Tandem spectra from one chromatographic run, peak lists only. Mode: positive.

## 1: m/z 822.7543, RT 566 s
> 70 %: 822.7468. 30–70 %: 102.1286. ≤ 10 %: 74.0994, 521.4379, 522.5271, 523.4742, 525.4922, 549.3439, 549.3936, 549.4795, 551.5032, 563.4997, 566.5517, 575.4916, 577.5150, 599.4904, 605.5010, 787.6630, 787.7501, 787.7612, 805.6317, 805.7675.

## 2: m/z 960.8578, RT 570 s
> 70 %: 909.7877, 925.7807. 30–70 %: 88.1133, 605.5481, 631.5629, 641.5114, 643.5287, 907.7711, 942.8079. 10–30 %: 577.5175, 603.5330, 607.5522, 613.4851, 615.4951, 625.5184, 627.5325, 645.5439, 649.5145, 943.7397. ≤ 10 %: 597.4846, 599.4996, 606.5499.

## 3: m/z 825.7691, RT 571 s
> 70 %: 808.7617. 30–70 %: 528.5106, 546.5142, 808.7278. 10–30 %: 526.5015, 544.5099, 602.5260, 790.6147. ≤ 10 %: 116.1435, 282.2773, 313.2701, 521.4436, 523.4484, 528.4212, 534.5096, 544.4820, 552.4064, 552.4943, 578.4838, 601.5379, 603.5190, 769.6333.

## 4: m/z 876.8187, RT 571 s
> 70 %: 577.5140. 30–70 %: 102.1293, 563.5037, 575.5027, 603.5032, 603.5339, 859.7412. 10–30 %: 578.5224, 589.4886, 591.5037, 605.5434, 617.5130, 827.7051, 841.7525. ≤ 10 %: 103.1334, 579.5363, 593.5082, 601.5288, 604.5271, 619.5128, 620.5287, 653.5515.

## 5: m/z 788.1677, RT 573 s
> 70 %: 770.7294. 10–30 %: 250.2519, 488.4635, 488.4792, 488.5030, 490.4933, 516.5260, 549.4781, 565.5220, 577.5212.

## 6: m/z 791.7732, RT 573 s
> 70 %: 493.4248, 494.4276, 518.4282, 574.4896, 576.5051. 30–70 %: 491.4095, 492.4128, 517.4249, 519.4404, 520.4428, 546.4589, 548.4747, 573.4874, 602.5219, 774.6669. 10–30 %: 495.4407, 496.4436, 545.4561, 547.4724, 575.5021, 601.5190, 604.5377.

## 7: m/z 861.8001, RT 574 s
> 70 %: 550.4915. 30–70 %: 549.4876. 10–30 %: 88.1139, 575.5065, 576.5045, 578.5213, 844.7090. ≤ 10 %: 89.1169, 313.2727, 314.2774, 548.4744, 561.4507, 562.4584, 574.4908, 577.5184, 587.4686, 588.4751, 601.5215, 602.5206, 603.5388, 604.5368, 826.6879.

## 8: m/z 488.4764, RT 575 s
> 70 %: 250.2537, 488.4836. ≤ 10 %: 56.0519, 79.0565, 81.0688, 135.1191, 471.3158, 471.3449.

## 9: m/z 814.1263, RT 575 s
> 70 %: 516.5037. 30–70 %: 250.2400, 514.4976, 533.4207, 571.4769. 10–30 %: 514.5111, 573.4963, 590.5309.

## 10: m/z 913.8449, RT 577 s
> 70 %: 602.5232. 30–70 %: 601.5193, 896.7404. 10–30 %: 88.1140. ≤ 10 %: 89.1169, 575.5020, 576.5085, 578.5277, 599.5043, 600.5096, 604.5411, 613.4839, 614.4860, 615.5021, 616.5016, 628.5377, 640.5005, 878.7263, 895.7238.

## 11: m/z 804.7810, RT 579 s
> 70 %: 507.4399. 30–70 %: 505.4247, 519.4403, 545.4560, 561.4872, 587.5027. 10–30 %: 522.5242, 531.4399, 533.4562, 540.5344, 547.4719, 559.4713, 573.4872, 575.5031, 601.5184, 786.7682, 787.6788. ≤ 10 %: 263.2357, 509.4562, 517.4254, 521.4548, 589.5178.

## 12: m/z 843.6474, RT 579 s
> 70 %: 545.4555, 546.4582, 548.4739, 826.6975. 30–70 %: 547.4708, 572.4749, 597.4868, 598.4904, 600.5054. 10–30 %: 543.4407, 544.4437, 571.4715, 574.4906, 599.5026, 808.6880. ≤ 10 %: 261.2213, 519.4393, 520.4435, 570.4581, 573.4869, 626.5222, 825.6948.

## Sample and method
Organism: Homo sapiens
Run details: method: positive ion mode; treatment: vehicle control (untreated); material: white adipose tissue
Study: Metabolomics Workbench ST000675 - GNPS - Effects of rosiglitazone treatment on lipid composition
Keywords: Metabolomics Workbench, ST000675, MS analysis
